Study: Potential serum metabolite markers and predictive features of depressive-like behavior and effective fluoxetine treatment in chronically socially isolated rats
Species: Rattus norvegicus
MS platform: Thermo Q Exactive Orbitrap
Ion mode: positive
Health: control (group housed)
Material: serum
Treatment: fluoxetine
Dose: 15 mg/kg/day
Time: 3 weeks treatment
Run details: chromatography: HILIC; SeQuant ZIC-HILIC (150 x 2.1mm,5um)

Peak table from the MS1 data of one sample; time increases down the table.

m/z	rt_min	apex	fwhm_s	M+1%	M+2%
394.3150	5.57	6.6e4	24	-	-
240.1953	5.57	6.4e4	13	-	-
184.0365	5.57	5.2e4	13	-	-
263.9931	5.57	3.8e4	13	-	-
115.0752	5.57	2.2e4	44	-	-
233.1126	5.63	6.5e5	17	9	-
120.0805	5.63	4.0e5	10	-	-
454.3880	5.63	2.3e5	13	34	-
111.0914	5.63	2.2e5	17	-	-
450.3568	5.63	1.1e5	17	-	-
498.3235	5.63	1.1e5	13	33	-
226.1795	5.63	4.7e4	20	-	-
376.3411	5.63	4.3e4	17	-	-
168.1227	5.63	3.5e4	47	-	-
251.1847	5.63	2.8e4	50	-	-
344.2271	5.63	2.4e4	20	-	-
163.0861	5.69	1.6e6	13	-	-
533.3242	5.69	4.9e5	13	-	-
146.0597	5.69	3.9e5	13	-	-
379.1674	5.69	1.9e5	13	-	-
422.3462	5.69	1.9e5	20	-	-
452.3724	5.69	1.8e5	13	-	-
123.0913	5.69	1.5e5	17	-	-
480.2763	5.69	1.1e5	17	-	-
516.2977	5.69	1.0e5	17	-	-
152.1067	5.69	9.9e4	13	-	-
177.1382	5.69	8.9e4	13	-	-
498.2869	5.69	7.6e4	13	-	-
445.2871	5.69	6.2e4	17	77	-
137.0455	5.69	3.9e4	17	-	-
209.1379	5.69	3.2e4	123	-	-
112.0754	5.69	3.0e4	53	-	-
175.0710	5.69	3.0e4	13	-	-
191.0770	5.74	1.3e6	13	-	-
120.0805	5.74	1.1e6	33	10	-
210.0755	5.74	9.5e5	13	9	-
414.3565	5.74	9.0e5	13	23	-
310.1278	5.74	5.0e5	17	-	-
208.0963	5.74	3.3e5	13	-	-
412.3408	5.74	3.2e5	13	21	-
350.1198	5.74	2.4e5	17	-	-
118.0648	5.74	2.1e5	33	-	-
246.2054	5.74	2.1e5	17	-	-
162.0909	5.74	1.9e5	17	-	-
337.1615	5.74	1.5e5	13	-	-
144.0805	5.74	1.4e5	20	-	-
292.1177	5.74	8.9e4	17	-	-
320.1541	5.74	6.7e4	23	-	-
100.0391	5.74	4.1e4	163	-	-
134.0262	5.74	4.1e4	43	-	-
103.0538	5.74	3.4e4	13	-	-
178.1222	5.74	3.2e4	40	-	-
538.4301	5.74	3.2e4	13	-	-
73.0273	5.74	2.6e4	20	-	-
531.3083	5.80	1.1e6	13	29	-
514.2817	5.80	7.7e5	13	-	-
348.3097	5.80	2.1e5	17	-	-
422.3250	5.80	2.0e5	13	-	-
807.4281	5.80	1.4e5	13	-	-
85.0276	5.80	9.0e4	27	-	-
208.0599	5.80	6.6e4	63	-	-
85.0263	5.80	4.7e4	20	-	-
170.0808	5.80	4.5e4	63	-	-
196.1328	5.80	3.2e4	47	-	-
388.2529	5.80	2.1e4	27	-	-
147.0913	5.85	5.3e5	13	-	-
396.3096	5.85	3.7e5	13	22	-
394.2940	5.85	2.8e5	17	18	-
127.0499	5.85	1.9e5	20	-	-
235.0891	5.85	8.8e4	20	-	-
384.3094	5.85	8.0e4	17	-	-
165.0464	5.85	5.3e4	53	-	-
209.1280	5.85	4.6e4	17	-	-
200.1277	5.85	2.7e4	73	-	-
174.0758	5.85	2.5e4	23	-	-
135.0913	5.85	2.4e4	27	-	-
83.0108	5.85	2.2e4	30	-	-
219.0970	5.91	1.5e6	17	10	-
271.0916	5.91	1.1e6	13	-	-
190.0494	5.91	1.0e6	17	11	-
386.3252	5.91	6.6e5	17	30	-
466.1740	5.91	4.7e5	13	24	-
130.0496	5.91	4.0e5	17	-	-
303.0701	5.91	3.9e5	20	13	-
308.2209	5.91	1.8e5	13	-	-
184.0601	5.91	1.7e5	17	-	-
322.2576	5.91	1.2e5	10	-	-
185.0705	5.91	1.0e5	17	-	-
171.0761	5.91	5.1e4	17	-	-
82.0525	5.91	4.8e4	129	-	-
106.0524	5.91	4.7e4	235	-	-
61.0279	5.91	4.2e4	27	-	-
80.0367	5.91	2.4e4	56	-	-
174.1121	5.96	1.0e6	20	8	-
368.2785	5.96	7.3e5	13	19	-
116.0703	5.96	6.1e5	20	-	-
230.1382	5.96	2.9e5	20	-	-
127.0387	5.96	2.5e5	23	-	-
146.1172	5.96	1.5e5	20	-	-
73.5372	5.96	1.4e5	20	-	-
283.1603	5.96	9.9e4	37	-	-
154.1222	5.96	9.7e4	17	-	-
202.0705	5.96	8.0e4	17	-	-
156.0651	5.96	7.0e4	13	-	-
512.2438	5.96	7.0e4	13	-	-
238.0742	5.96	6.3e4	23	-	-
228.1587	5.96	5.5e4	30	-	-
378.2408	5.96	4.1e4	30	-	-
61.0272	5.96	3.0e4	33	-	-
84.0572	6.02	8.7e5	53	-	-
316.1357	6.02	8.0e5	20	10	-
128.1067	6.02	7.5e5	20	12	-
274.1099	6.02	4.7e5	13	-	-
358.2940	6.02	4.1e5	13	-	-
258.1328	6.02	4.0e5	20	12	-
294.1678	6.02	2.3e5	23	-	-
356.2784	6.02	1.5e5	16	-	-
248.1484	6.02	1.4e5	20	-	-
83.0688	6.02	1.4e5	16	-	-
83.0513	6.02	1.4e5	33	-	-
118.1224	6.02	1.3e5	33	-	-
325.0520	6.02	1.2e5	16	-	-
300.1676	6.02	1.1e5	20	-	-
294.1762	6.02	9.9e4	23	-	-
323.1525	6.02	9.6e4	20	-	-
220.0632	6.02	7.5e4	30	-	-
198.1120	6.02	7.1e4	30	-	-
181.1292	6.02	5.5e4	37	-	-
202.1433	6.02	5.2e4	30	-	-
212.1277	6.02	5.1e4	20	-	-
134.1205	6.02	4.8e4	33	-	-
155.0811	6.02	4.2e4	13	-	-
394.0781	6.02	3.4e4	20	-	-
141.0655	6.02	2.9e4	13	-	-
101.0725	6.02	2.3e4	43	-	-
144.9818	6.07	1.1e6	53	-	-
342.2629	6.07	5.8e5	13	20	-
366.3355	6.07	3.2e5	37	-	-
370.3668	6.07	2.8e5	16	-	-
152.0494	6.07	1.6e5	40	-	-
368.1543	6.07	1.3e5	13	-	-
168.1015	6.07	1.2e5	13	-	-
373.1095	6.07	1.0e5	13	-	-
176.0372	6.07	6.3e4	30	-	-
167.1176	6.07	5.7e4	13	-	-
356.3511	6.07	5.4e4	63	-	-
740.5187	6.07	5.4e4	23	-	-
103.9550	6.07	4.6e4	106	-	-
158.0961	6.07	3.8e4	93	-	-
133.0632	6.07	3.7e4	70	-	-
291.2713	6.07	3.1e4	16	-	-
130.1225	6.07	2.8e4	30	-	-
221.0359	6.13	9.9e5	13	12	31
113.1071	6.13	9.4e5	16	7	-
86.0961	6.13	7.3e5	36	-	-
193.0411	6.13	6.5e5	13	13	26
342.3357	6.13	5.9e5	20	-	-
84.0805	6.13	5.2e5	50	-	-
150.0910	6.13	2.3e5	23	-	-
368.3511	6.13	1.4e5	20	-	-
186.0671	6.13	1.2e5	13	-	-
258.2056	6.13	9.7e4	20	-	-
206.0482	6.13	9.0e4	20	-	-
234.0673	6.13	6.5e4	13	-	-
328.2472	6.13	4.5e4	16	-	-
130.0609	6.13	4.3e4	106	-	-
60.0558	6.13	4.1e4	40	-	-
142.0859	6.13	3.8e4	67	-	-
742.5335	6.13	3.6e4	16	-	-
294.2264	6.13	3.1e4	46	-	-
143.1176	6.13	2.9e4	43	-	-
628.5357	6.13	2.8e4	50	-	-
176.1277	6.18	1.4e6	13	9	-
83.0575	6.18	8.1e5	40	-	-
156.1380	6.18	4.5e5	13	-	-
174.1485	6.18	1.9e5	20	-	-
269.0947	6.18	1.3e5	16	-	-
330.2629	6.18	7.4e4	13	-	-
467.3009	6.18	5.8e4	16	-	-
63.0439	6.18	2.7e4	20	-	-
533.3242	6.24	1.4e6	13	30	-
480.2766	6.24	6.9e5	13	30	-
516.2978	6.24	4.1e5	13	-	-
809.4440	6.24	1.9e5	13	-	-
250.1432	6.24	1.2e5	13	-	-
212.1487	6.24	3.7e4	86	-	-
690.5032	6.24	3.5e4	20	-	-
96.0441	6.24	3.5e4	20	-	-
316.2472	6.29	1.3e6	13	16	-
436.1589	6.29	1.1e6	13	22	-
211.0693	6.29	9.0e5	13	11	-
116.1067	6.29	6.1e5	17	-	-
191.0617	6.29	3.5e5	13	-	-
141.0099	6.29	2.7e5	13	-	-
160.0965	6.29	1.6e5	17	-	-
193.0588	6.29	1.0e5	13	-	-
124.0867	6.29	7.4e4	13	-	-
110.0599	6.29	4.6e4	76	-	-
313.1137	6.29	3.5e4	26	-	-
85.0395	6.29	3.0e4	30	-	-
314.2316	6.35	1.0e6	17	-	-
74.0963	6.35	5.9e5	113	-	-
351.0158	6.35	2.2e5	13	14	-
358.1848	6.35	2.0e5	13	-	-
514.2814	6.35	1.2e5	13	-	-
531.3080	6.35	1.1e5	17	-	-
259.0956	6.35	1.0e5	17	-	-
367.3390	6.35	8.7e4	43	-	-
255.0913	6.35	8.5e4	10	-	-
430.9721	6.35	6.4e4	13	-	-
63.5224	6.35	4.9e4	17	-	-
210.1485	6.35	4.0e4	20	-	-
326.3769	6.35	4.0e4	60	-	-
238.0623	6.40	1.1e6	17	12	33
158.1536	6.40	7.4e5	13	-	-
242.1742	6.40	4.2e5	13	-	-
218.1381	6.40	2.4e5	13	-	-
125.1070	6.40	1.8e5	20	-	-
302.2315	6.40	1.2e5	10	-	-
172.1327	6.40	9.7e4	13	-	-
210.0867	6.40	8.9e4	20	-	-
97.0758	6.40	7.8e4	26	-	-
141.1132	6.40	7.4e4	90	-	-
328.3200	6.40	6.4e4	43	-	-
201.9905	6.40	5.3e4	63	-	-
262.2368	6.40	4.9e4	16	-	-
168.1379	6.40	3.0e4	50	-	-
168.1227	6.40	2.3e4	26	-	-
149.0455	6.46	2.1e5	13	-	-
270.0881	6.46	1.8e5	13	-	-
111.0550	6.46	7.7e4	30	-	-
542.1404	6.46	6.8e4	20	-	-
197.0004	6.46	5.8e4	40	-	-
296.1247	6.46	3.2e4	40	-	-
199.9747	6.46	2.9e4	20	-	-
166.0415	6.51	1.4e6	26	10	35
223.0514	6.51	1.4e6	16	13	24
125.0150	6.51	1.3e6	23	6	28
166.0858	6.51	1.2e6	23	13	10
151.0305	6.51	1.2e6	17	9	32
84.0572	6.51	1.1e6	23	-	-
74.0599	6.51	1.1e6	13	-	-
83.0578	6.51	9.3e5	66	-	-
222.0674	6.51	9.0e5	13	10	29
84.0805	6.51	8.2e5	30	-	-
142.0774	6.51	7.0e5	16	12	-
138.9944	6.51	5.7e5	20	-	-
115.0540	6.51	5.6e5	17	-	-
141.0695	6.51	4.7e5	16	-	-
236.0830	6.51	4.5e5	20	11	25
163.0305	6.51	4.2e5	23	15	30
224.0944	6.51	3.3e5	13	-	-
64.0158	6.51	2.8e5	20	-	-
312.1102	6.51	2.8e5	40	-	-
166.0529	6.51	2.7e5	13	-	-
117.0696	6.51	2.5e5	17	-	-
116.0618	6.51	2.5e5	20	-	-
181.0410	6.51	2.4e5	23	-	-
179.0253	6.51	2.4e5	16	-	-
241.0760	6.51	2.3e5	20	-	-
456.3304	6.51	2.2e5	13	-	-
142.1223	6.51	2.0e5	16	-	-
128.0618	6.51	2.0e5	26	-	-
176.1131	6.51	1.8e5	20	-	-
60.0185	6.51	1.7e5	13	-	-
140.9912	6.51	1.6e5	20	-	-
152.0258	6.51	1.5e5	26	-	-
435.2048	6.51	1.5e5	16	-	-
83.0508	6.51	1.4e5	23	-	-
312.2159	6.51	1.4e5	23	-	-
224.0112	6.51	1.2e5	50	-	-
170.0722	6.51	1.2e5	13	-	-
129.1043	6.51	1.2e5	23	-	-
204.0570	6.51	1.2e5	13	-	-
213.9824	6.51	1.1e5	20	-	-
182.0959	6.51	1.1e5	13	-	-
172.9559	6.51	9.6e4	13	-	-
368.4238	6.51	8.8e4	50	-	-
220.0812	6.51	8.5e4	43	-	-
181.9878	6.51	8.2e4	60	-	-
172.0963	6.51	8.1e4	20	-	-
122.0267	6.51	8.0e4	40	-	-
162.0226	6.51	8.0e4	16	-	-
180.0215	6.51	7.8e4	60	-	-
149.0148	6.51	7.7e4	13	-	-
141.1019	6.51	7.1e4	17	-	-
181.0224	6.51	6.9e4	16	-	-
130.0649	6.51	6.3e4	20	-	-
223.9879	6.51	6.2e4	56	-	-
169.0644	6.51	5.9e4	16	-	-
183.0381	6.51	5.7e4	33	-	-
489.7959	6.51	5.1e4	13	-	-
103.0540	6.51	4.9e4	36	-	-
120.0653	6.51	4.5e4	36	-	-
154.0495	6.51	3.1e4	30	-	-
137.9981	6.51	2.7e4	40	-	-
116.0703	6.57	7.9e5	40	-	-
218.1130	6.57	7.5e5	13	-	-
184.0634	6.57	7.3e5	17	-	-
200.1640	6.57	6.8e5	20	-	-
216.1588	6.57	6.6e5	13	-	-
457.1833	6.57	5.3e5	13	-	-
201.0865	6.57	5.2e5	13	-	-
159.0760	6.57	4.1e5	13	-	-
158.1172	6.57	3.4e5	13	-	-
213.1228	6.57	3.3e5	17	-	-
188.1276	6.57	2.9e5	13	-	-
298.2730	6.57	2.3e5	10	-	-
240.0680	6.57	2.1e5	20	-	-
459.1799	6.57	1.9e5	13	-	-
88.1118	6.57	1.9e5	17	-	-
321.1256	6.57	1.3e5	10	-	-
114.0547	6.57	8.8e4	20	-	-
246.0671	6.57	7.5e4	17	-	-
240.1053	6.57	7.4e4	36	-	-
139.1114	6.57	5.4e4	20	-	-
489.8142	6.57	5.1e4	20	-	-
129.1020	6.57	4.9e4	93	-	-
131.0894	6.57	4.1e4	143	-	-
232.1537	6.57	4.0e4	17	-	-
91.9501	6.57	3.8e4	30	-	-
93.0446	6.57	3.7e4	179	-	-
126.0217	6.57	3.5e4	13	-	-
115.0751	6.57	3.0e4	30	-	-
189.0801	6.57	2.8e4	43	-	-
105.0445	6.57	2.7e4	136	-	-
112.0754	6.57	2.5e4	30	-	-
97.0394	6.57	2.2e4	20	-	-
776.5565	6.62	7.8e5	13	54	-
286.2004	6.62	4.0e5	13	-	-
774.5404	6.62	4.0e5	13	-	-
274.1099	6.62	3.1e5	13	-	-
804.5880	6.62	2.4e5	13	-	-
409.1779	6.62	2.4e5	13	-	-
806.6025	6.62	2.4e5	13	47	-
271.0916	6.62	1.9e5	17	-	-
750.5411	6.68	1.2e6	13	51	-
780.5878	6.68	8.4e5	13	45	-
748.5256	6.68	7.5e5	13	47	-
778.5717	6.68	5.4e5	13	47	-
458.1767	6.68	1.9e5	17	-	-
808.6186	6.68	1.8e5	20	53	-
272.1850	6.68	1.1e5	30	-	-
766.5717	6.68	1.0e5	10	-	-
61.0285	6.68	6.4e4	63	-	-
75.0633	6.68	4.7e4	40	-	-
627.5332	6.74	1.6e6	20	44	10
533.3243	6.74	1.4e6	13	30	-
724.5258	6.74	8.9e5	13	42	25
340.1018	6.74	7.9e5	30	17	-
887.5617	6.74	6.5e5	20	52	13
302.3044	6.74	4.5e5	10	-	-
516.2979	6.74	2.1e5	13	-	-
300.1985	6.74	1.4e5	10	-	-
498.2875	6.74	1.3e5	13	-	-
289.1537	6.74	6.5e4	30	-	-
164.0702	6.74	6.0e4	30	-	-
790.5340	6.74	3.4e4	17	-	-
768.5514	6.79	9.2e5	14	42	-
262.1278	6.79	6.1e5	17	14	-
286.1521	6.79	5.2e5	20	-	-
890.5726	6.79	3.0e5	20	35	-
160.0965	6.79	2.5e5	27	-	-
298.1139	6.79	2.3e5	14	-	-
114.0911	6.79	2.2e5	103	-	-
274.2005	6.79	1.6e5	20	-	-
244.1173	6.79	1.4e5	17	-	-
613.5176	6.79	1.3e5	17	-	-
216.1225	6.79	1.2e5	37	-	-
461.1068	6.79	1.0e5	14	-	-
430.9728	6.79	8.8e4	14	-	-
873.5440	6.79	5.4e4	20	-	-
876.5573	6.85	1.3e6	17	54	27
599.5022	6.85	6.6e5	17	42	-
740.5208	6.85	5.2e5	17	42	-
754.5686	6.85	4.4e5	24	46	-
782.6025	6.85	3.3e5	14	52	-
859.5305	6.85	2.9e5	20	40	-
728.5573	6.85	1.6e5	17	-	-
274.1828	6.85	1.6e5	10	-	-
85.0669	6.85	1.4e5	86	-	-
700.5263	6.85	1.4e5	10	-	-
767.5385	6.85	1.2e5	37	-	-
754.5353	6.85	8.2e4	14	-	-
874.5471	6.85	5.1e4	17	-	-
862.5447	6.85	4.4e4	20	-	-
744.5517	6.90	1.6e6	10	40	17
242.0934	6.90	9.8e5	14	24	34
742.5357	6.90	3.3e5	10	37	-
625.5171	6.90	2.0e5	30	46	-
72.0807	6.90	2.0e5	117	-	-
601.5172	6.90	1.9e5	24	34	-
702.5405	6.90	1.1e5	20	-	-
810.6332	6.90	1.1e5	17	61	-
863.5613	6.90	1.1e5	20	-	-
866.5725	6.90	7.4e4	14	-	-
275.1383	6.90	6.1e4	14	-	-
386.1436	6.90	4.4e4	20	-	-
89.5065	6.90	3.6e4	50	-	-
235.1686	6.90	3.4e4	24	-	-
